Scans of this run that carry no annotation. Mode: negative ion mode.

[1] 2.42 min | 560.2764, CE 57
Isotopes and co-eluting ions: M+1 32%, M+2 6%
mass/charge;RA
560.275;100.0
516.249;51.2
364.129;32.0
249.765;28.3
338.256;27.0
90.063;25.3

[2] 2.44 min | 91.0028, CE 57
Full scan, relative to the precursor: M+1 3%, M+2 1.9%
mass/charge;RA
66.118;100.0
70.157;98.3
58.373;89.4
58.696;86.5
62.251;83.6
52.729;82.9

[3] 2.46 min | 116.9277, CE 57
mass/charge;RA
116.928;100.0
99.925;82.0
73.029;9.7

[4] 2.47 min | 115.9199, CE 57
mass/charge;RA
115.920;100.0
99.925;73.7
56.727;2.3

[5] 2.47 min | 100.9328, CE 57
mass/charge;RA
100.933;100.0
56.029;12.6

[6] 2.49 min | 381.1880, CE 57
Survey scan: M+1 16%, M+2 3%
mass/charge;RA
201.124;100.0
130.086;18.8
181.943;17.8
357.227;17.8
306.668;16.4
80.968;15.9
185.177;15.7
272.816;15.4
116.856;15.2
183.211;15.1
64.027;14.4

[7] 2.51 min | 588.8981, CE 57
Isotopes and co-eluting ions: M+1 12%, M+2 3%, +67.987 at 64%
mass/charge;RA
112.985;100.0
248.960;78.2
134.782;34.6
91.831;31.4
179.442;30.9
141.124;30.2
106.542;29.4
105.328;28.9

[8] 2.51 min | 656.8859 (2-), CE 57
mass/charge;RA
112.985;100.0
248.960;39.6
316.948;34.2
1278.230;23.4
488.929;22.5
384.935;20.4
186.805;20.2
114.419;16.1

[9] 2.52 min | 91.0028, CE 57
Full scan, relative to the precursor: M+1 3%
mass/charge;RA
73.065;100.0
77.930;88.8
55.131;84.6

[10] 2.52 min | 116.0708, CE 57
mass/charge;RA
99.925;100.0
116.071;49.0

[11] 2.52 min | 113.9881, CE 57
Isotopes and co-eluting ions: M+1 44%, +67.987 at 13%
mass/charge;RA
97.930;100.0

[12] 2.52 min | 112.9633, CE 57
mass/charge;RA
68.995;100.0
62.139;52.5
51.464;46.9
90.622;42.7

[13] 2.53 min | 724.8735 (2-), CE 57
mass/charge;RA
112.985;100.0
387.544;39.8
939.701;38.3
161.314;36.9
211.472;34.7

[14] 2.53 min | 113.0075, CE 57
mass/charge;RA
68.995;100.0
64.336;41.6
74.637;41.6
89.200;41.1
63.659;39.4
84.990;38.8
65.194;35.1
95.046;33.3

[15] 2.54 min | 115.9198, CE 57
mass/charge;RA
115.920;100.0
99.925;76.3

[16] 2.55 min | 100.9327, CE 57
mass/charge;RA
99.925;100.0
100.933;14.3
100.925;1.9
99.904;1.4

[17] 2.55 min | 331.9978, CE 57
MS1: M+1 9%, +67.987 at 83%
mass/charge;RA
128.034;100.0
196.023;40.9
77.121;6.6
210.605;6.4
88.288;6.2
302.568;5.5
50.832;5.5
304.715;5.4
85.710;4.7
56.747;4.4
62.786;4.2

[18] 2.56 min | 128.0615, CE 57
mass/charge;RA
82.029;100.0
128.064;75.1

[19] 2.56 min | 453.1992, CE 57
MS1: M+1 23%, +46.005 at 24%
mass/charge;RA
112.985;100.0
453.197;64.1
248.960;47.2
128.035;27.0
180.973;19.8
137.947;10.3

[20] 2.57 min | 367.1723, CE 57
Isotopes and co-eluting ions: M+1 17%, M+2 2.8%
mass/charge;RA
187.108;100.0
143.118;16.1
88.039;5.6
278.022;3.8

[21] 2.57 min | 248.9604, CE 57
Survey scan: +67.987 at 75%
mass/charge;RA
112.985;100.0
205.066;25.0
99.933;11.3

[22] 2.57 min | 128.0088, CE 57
mass/charge;RA
82.029;100.0
59.052;76.0

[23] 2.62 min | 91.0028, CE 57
mass/charge;RA
75.316;100.0

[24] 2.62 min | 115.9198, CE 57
mass/charge;RA
115.920;100.0
99.925;81.6
77.097;3.4

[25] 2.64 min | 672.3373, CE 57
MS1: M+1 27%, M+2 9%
mass/charge;RA
672.336;100.0
76.310;21.7
157.340;19.4
168.953;17.5
79.977;17.2
79.288;17.1
53.611;15.2
89.436;14.8
59.231;14.7
55.255;14.6
55.773;14.0

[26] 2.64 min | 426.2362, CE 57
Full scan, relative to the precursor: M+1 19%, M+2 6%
mass/charge;RA
426.237;100.0
180.114;35.5
113.071;20.9
127.051;10.5
242.115;9.9
224.105;9.1
256.744;7.4
175.159;7.1
74.985;6.9

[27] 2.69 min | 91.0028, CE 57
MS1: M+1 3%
mass/charge;RA
59.077;100.0
87.404;96.3
62.434;93.6
85.539;90.8
69.173;90.5
73.479;89.4

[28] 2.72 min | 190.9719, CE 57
mass/charge;RA
111.008;100.0
87.008;41.7
85.029;22.3
129.018;6.9
57.034;4.6
173.009;3.2

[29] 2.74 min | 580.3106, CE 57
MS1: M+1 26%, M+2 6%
mass/charge;RA
580.310;100.0
213.124;24.3
224.746;20.7
301.289;19.6
208.230;18.4
118.071;18.3

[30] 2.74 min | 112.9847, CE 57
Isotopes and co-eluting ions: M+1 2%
mass/charge;RA
68.995;100.0
112.985;3.8

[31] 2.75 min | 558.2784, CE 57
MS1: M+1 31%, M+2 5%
mass/charge;RA
558.278;100.0
514.257;40.6
493.827;19.2
400.879;18.4
73.026;17.2
183.818;16.8

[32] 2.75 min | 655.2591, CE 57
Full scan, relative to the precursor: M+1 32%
mass/charge;RA
655.253;100.0
424.067;21.5
128.035;21.2
127.050;20.6
571.681;20.3
243.197;19.2
399.325;18.6
488.058;17.7
66.059;17.5
99.932;16.1
57.950;16.1
154.824;15.8

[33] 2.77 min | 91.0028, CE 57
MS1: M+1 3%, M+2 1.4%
mass/charge;RA
75.819;100.0
51.564;94.7
69.919;93.4
73.038;92.9

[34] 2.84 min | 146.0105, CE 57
mass/charge;RA
102.055;100.0
128.034;39.4

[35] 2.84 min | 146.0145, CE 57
mass/charge;RA
102.055;100.0
128.034;36.4

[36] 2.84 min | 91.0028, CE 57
mass/charge;RA
76.313;100.0
67.721;91.0
80.766;89.7

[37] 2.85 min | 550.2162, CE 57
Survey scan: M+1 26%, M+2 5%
mass/charge;RA
550.218;100.0
212.403;37.9
70.064;33.6
96.565;31.9
76.712;31.4
57.630;30.8

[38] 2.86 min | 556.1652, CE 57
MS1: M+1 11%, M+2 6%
mass/charge;RA
78.958;100.0
348.133;61.6
232.002;59.3
267.219;53.0
263.969;50.5

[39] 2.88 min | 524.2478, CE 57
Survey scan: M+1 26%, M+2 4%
mass/charge;RA
524.251;100.0
153.840;64.5
366.356;62.5
64.021;61.7
254.750;55.6
192.194;52.5

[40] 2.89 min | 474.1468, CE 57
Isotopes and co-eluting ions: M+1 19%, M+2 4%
mass/charge;RA
132.030;100.0
88.039;17.0
422.214;9.7
234.868;9.5
81.015;8.3
85.923;8.2

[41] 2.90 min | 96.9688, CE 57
mass/charge;RA
78.958;100.0
96.969;11.0

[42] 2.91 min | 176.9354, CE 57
mass/charge;RA
78.958;100.0
158.925;15.7
176.935;15.1

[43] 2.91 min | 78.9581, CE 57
mass/charge;RA
78.958;100.0
62.963;1.1

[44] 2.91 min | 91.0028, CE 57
mass/charge;RA
68.153;100.0
89.007;89.1
61.558;84.6

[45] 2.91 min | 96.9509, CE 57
mass/charge;RA
78.958;100.0

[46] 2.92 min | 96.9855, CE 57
mass/charge;RA
78.958;100.0

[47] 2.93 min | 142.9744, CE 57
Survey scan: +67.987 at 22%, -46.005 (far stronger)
mass/charge;RA
92.053;100.0
98.065;97.1
84.009;91.9
82.987;90.7
73.054;86.6

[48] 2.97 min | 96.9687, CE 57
mass/charge;RA
78.958;100.0
96.969;10.6

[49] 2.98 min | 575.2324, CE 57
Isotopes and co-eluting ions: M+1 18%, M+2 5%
mass/charge;RA
575.231;100.0
532.412;97.0
111.900;81.5
60.981;73.0
64.964;68.9

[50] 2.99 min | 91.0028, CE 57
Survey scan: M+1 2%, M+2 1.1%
mass/charge;RA
55.530;100.0
58.689;95.6
67.508;79.6

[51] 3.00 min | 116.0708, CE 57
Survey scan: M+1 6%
mass/charge;RA
116.071;100.0
99.925;86.8

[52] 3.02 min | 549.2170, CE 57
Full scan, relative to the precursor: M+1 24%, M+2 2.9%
mass/charge;RA
549.214;100.0
391.329;30.0
112.052;25.4
127.051;24.7

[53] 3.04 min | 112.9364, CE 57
mass/charge;RA
112.936;100.0
68.995;96.8
79.956;37.9

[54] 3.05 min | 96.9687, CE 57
mass/charge;RA
78.958;100.0
96.969;11.6

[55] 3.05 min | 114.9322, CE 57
mass/charge;RA
114.932;100.0
81.952;20.6
79.957;18.5
84.080;3.6

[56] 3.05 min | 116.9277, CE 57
mass/charge;RA
116.928;100.0
99.925;59.6
73.028;15.4
99.008;4.8
78.877;4.2

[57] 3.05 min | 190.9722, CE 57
mass/charge;RA
111.008;100.0
87.008;44.0
85.029;26.9
129.018;6.0
57.034;4.6

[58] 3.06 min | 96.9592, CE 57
mass/charge;RA
96.959;100.0
78.958;59.2
79.956;21.7

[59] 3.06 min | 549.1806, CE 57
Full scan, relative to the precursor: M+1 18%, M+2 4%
mass/charge;RA
395.799;100.0
302.008;71.9
115.903;70.8
240.975;64.4

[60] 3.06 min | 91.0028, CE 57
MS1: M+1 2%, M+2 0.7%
mass/charge;RA
53.358;100.0
54.184;91.9

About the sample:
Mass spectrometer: Thermo Q Exactive HF hybrid Orbitrap
Treatment: Chlorpromazinehydrochloride
Material: bacterial growth medium
Medium: Brain Heart Infusion
Run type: medium control
Dose: 20 µM
Sample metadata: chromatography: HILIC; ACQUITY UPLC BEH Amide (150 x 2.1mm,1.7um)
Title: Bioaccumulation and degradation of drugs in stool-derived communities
